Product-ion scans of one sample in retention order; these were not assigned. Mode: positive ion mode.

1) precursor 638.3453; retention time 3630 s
449.3506	2
450.1906	1
451.4378	1
525.1660	2
526.2189	4
565.6179	1
566.5202	2
575.6970	1
581.2545	16
582.3000	100
583.4204	3
593.6028	1
619.6588	4
620.7082	9
621.4250	28
622.3506	1

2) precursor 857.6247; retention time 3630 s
116.9692	23
148.1602	2
184.0752	100
185.0791	12
186.0805	3
195.0382	55
219.1763	46
275.2400	20
311.2953	4
327.9585	2
413.8981	3
451.8188	2
499.2351	3
643.7344	2
649.2496	2
665.8289	2
824.6136	3
845.4807	2

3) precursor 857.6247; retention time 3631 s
184.0790	5
194.9871	4
203.0950	6
219.1417	100
275.2136	42
275.9538	1
518.2772	2
616.2795	2
620.0729	2
651.4855	2
672.4148	2
728.5526	2
784.5348	11
801.6664	3
822.7776	2
838.7606	3
839.8986	11
840.6643	18

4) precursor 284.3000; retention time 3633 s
83.0649	3
111.0874	5
112.1400	4
125.1439	3
129.0846	3
143.1558	4
150.1451	3
158.1589	12
165.9083	3
170.2097	3
172.1957	5
200.2392	4
242.2271	3
247.3105	6
248.2252	30
249.2249	50
266.1916	76
267.2167	100

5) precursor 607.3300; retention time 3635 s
223.0243	8
241.0589	10
271.2183	8
272.2105	12
273.2930	8
279.1258	26
280.1192	27
281.0990	9
297.1564	9
298.1301	11
335.1571	19
336.1895	32
337.1905	23
494.2644	20
495.2666	20
550.3302	28
551.3414	100
589.5900	8

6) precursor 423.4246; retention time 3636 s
95.1012	9
97.1122	8
109.0920	8
111.1002	7
123.0787	9
137.0947	6
151.1717	5
217.1161	10
297.2822	5
331.3665	6
333.3521	7
349.3624	15
351.3742	16
365.4020	9
367.3276	14
369.3818	100
387.4160	31
405.3885	87

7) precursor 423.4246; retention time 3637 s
95.0393	9
97.0887	8
109.0560	10
111.0683	7
123.0862	8
125.0906	4
137.1258	5
151.1394	5
217.0908	11
325.3585	5
333.3190	6
349.3614	15
351.4123	18
365.3585	7
367.3097	12
369.3555	100
387.4061	34
405.3758	84

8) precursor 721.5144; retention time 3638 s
184.0421	100
185.0493	19
337.3215	4
360.4074	9
362.3019	5
363.2784	6
423.3815	4
437.4797	13
451.4623	6
479.4846	7
580.6588	8
592.2623	4
649.7041	5
663.6416	4
665.3689	8
685.6476	6
703.6287	35
704.6982	8

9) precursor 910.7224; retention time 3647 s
283.1851	26
285.2518	5
312.3339	4
321.1451	4
469.4662	4
626.6630	5
628.5737	26
649.6541	9
650.5979	100
668.6167	6
735.8367	5
847.7617	5
850.6010	5
854.6481	11
855.2843	5
875.1636	5
878.7036	11
892.8007	27

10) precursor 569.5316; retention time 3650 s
130.8445	2
194.8057	2
205.2597	3
239.0926	2
270.9616	3
311.2971	5
312.3009	5
315.3606	2
334.2813	3
401.1095	19
401.4933	2
405.1459	5
457.1740	100
513.2355	18
513.3506	6
525.1817	2

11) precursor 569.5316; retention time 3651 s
311.3371	2
312.3701	4
429.0792	3
457.1678	10
461.4983	1
471.2874	2
479.3535	2
495.5532	1
497.4995	5
513.1913	100
514.3932	1
551.4562	18
552.5073	13
553.3024	14

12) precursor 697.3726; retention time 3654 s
305.3313	17
311.3355	8
312.3599	2
323.3280	89
340.0398	27
341.0828	3
431.6884	2
451.1903	2
487.3765	9
609.5475	2
625.6525	2
637.6533	3
639.2368	5
641.4255	7
655.1886	2
657.3915	4
678.2977	7
680.2102	100

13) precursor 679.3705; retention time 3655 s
100.9012	4
109.1020	5
117.0701	4
135.0202	4
174.1511	4
184.0752	100
185.0792	15
236.1403	4
295.8973	4
353.0919	4
353.4043	4
412.8971	4
493.2592	10
549.3190	30
605.3793	12
623.8419	6
649.9305	4
661.4434	4

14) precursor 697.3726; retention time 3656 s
179.1569	3
305.3548	19
311.2740	12
323.3471	92
324.2202	3
336.2469	3
340.0767	22
441.4028	2
487.3493	19
625.5784	3
639.4335	5
641.3600	4
657.3936	8
661.5968	4
678.4977	10
679.5894	38
680.3795	100
681.1031	3

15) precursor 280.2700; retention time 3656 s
95.0866	6
97.1023	3
109.1024	7
114.0926	4
121.1025	4
123.1181	5
128.1083	4
135.1182	4
137.1339	3
142.1241	4
149.1340	4
151.1498	4
156.1401	3
165.1655	5
179.1812	4
245.2290	32
263.2397	54
280.2666	100

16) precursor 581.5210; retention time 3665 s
437.3966	10
455.4029	1
491.4858	13
509.4779	100
510.1912	3
525.1808	8
563.4906	39
564.2726	2

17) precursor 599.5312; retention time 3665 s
95.0865	100
97.1014	50
170.0056	33
179.0503	59
183.1519	79
313.0439	41
313.2777	62
324.1731	35
339.2286	49
449.0280	43
528.8517	42
594.2799	39

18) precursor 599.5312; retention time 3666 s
269.3147	3
315.2960	3
337.2843	3
501.4833	3
509.4773	3
511.5380	3
522.5903	5
527.5493	8
536.4989	2
539.5409	3
543.2144	28
544.2878	5
554.6044	3
563.6606	4
564.5513	4
581.5555	100
582.5744	17
583.7058	3

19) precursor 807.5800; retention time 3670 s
183.9974	100
184.9762	11
241.1918	1
370.1649	6
371.2062	2
588.3456	13
589.3557	6
666.5034	1
747.5778	1
751.3148	1
788.9821	1
789.8204	2

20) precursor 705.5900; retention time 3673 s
183.9990	100
185.0014	32
186.0147	12
687.5668	20

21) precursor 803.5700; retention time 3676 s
184.0445	15
203.1343	8
204.1179	8
219.1274	100
220.1423	72
221.1495	19
505.3298	4
560.5415	6
562.4192	4
691.4863	4
730.4387	17
743.5774	4
744.5724	10
747.5217	7
750.5959	4
784.5676	8
785.8656	47
786.6174	46

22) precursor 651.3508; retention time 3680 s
137.1359	2
181.1307	2
277.3029	11
295.2776	63
322.0206	42
341.3670	3
387.2130	2
433.3748	2
445.1839	3
579.5740	4
593.6644	2
594.4813	2
595.3631	8
605.6194	2
615.5974	2
632.8588	15
634.1677	100
635.0868	2

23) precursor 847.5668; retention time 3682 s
369.1479	39
411.4616	23
431.4570	24
491.0343	45
549.6106	26
576.6500	31
579.5692	30
610.6724	33
637.3892	75
770.5621	29
786.9486	23
789.4711	29
791.5535	74
812.7043	50
815.7460	35
828.8788	70
829.7605	89
830.7759	100

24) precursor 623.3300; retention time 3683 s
117.0114	100
147.0223	15
147.1186	5
159.0224	10
165.0331	18
211.0542	8
215.0856	14
229.0053	8
323.1806	11
331.0900	12
353.1917	26
361.1009	43
371.2026	11
387.1533	18
417.1637	66
433.1588	6
434.1623	11
623.3262	27

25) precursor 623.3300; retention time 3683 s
353.2127	1
361.1159	16
371.2203	1
387.1924	2
417.1750	100
417.8509	4
434.1996	1
510.2379	1
511.2338	2
566.3289	2
567.3148	7

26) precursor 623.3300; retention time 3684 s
353.2105	2
361.1255	16
371.1696	1
387.1835	2
417.1906	100
433.1724	1
434.2778	2
510.2482	1
511.2549	2
566.3484	2
567.2938	7

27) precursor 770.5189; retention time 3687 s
125.0013	1
149.0977	1
184.0754	61
185.0789	7
186.0797	2
205.1609	51
219.1767	58
334.1800	6
551.3689	1
552.3492	18
629.5549	3
770.5193	100

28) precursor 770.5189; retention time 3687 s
184.0369	24
185.0905	3
203.0999	7
205.0910	11
219.1467	73
334.1837	24
551.5065	5
552.3759	100
553.4042	3
627.6847	2
628.8473	3
629.6243	44
649.2043	2
714.5665	9
735.5938	5
751.8276	1
752.7834	3
753.6334	5

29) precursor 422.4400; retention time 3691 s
158.1252	100
240.1880	9
247.2545	9
254.2259	13
268.2556	11
282.2585	13
296.2495	12
310.3368	10
324.3721	9
338.3495	13
366.4301	15
380.3357	4
386.3274	6
387.3767	5
394.3262	25
403.6646	5
404.4189	42
405.3871	17

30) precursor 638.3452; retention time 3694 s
97.1025	1
147.1169	2
255.2333	2
283.2672	4
337.0234	3
338.0286	2
393.0907	7
394.0938	6
414.1564	2
449.1355	2
469.2188	4
470.2214	11
525.1856	7
525.2825	3
526.1890	24
526.2844	12
581.2488	18
582.2520	100

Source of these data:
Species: Mus musculus
Instrument: LTQ Orbitrap Velos
Preparation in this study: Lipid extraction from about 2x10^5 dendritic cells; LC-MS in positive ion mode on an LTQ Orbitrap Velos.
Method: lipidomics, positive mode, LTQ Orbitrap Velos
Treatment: West Nile virus wild type (WNV-NY)
Material: dendritic cells
Time: 4 h
Dataset: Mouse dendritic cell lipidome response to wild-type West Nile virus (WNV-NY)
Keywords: omics, proteomics, West Nile virus
Accession: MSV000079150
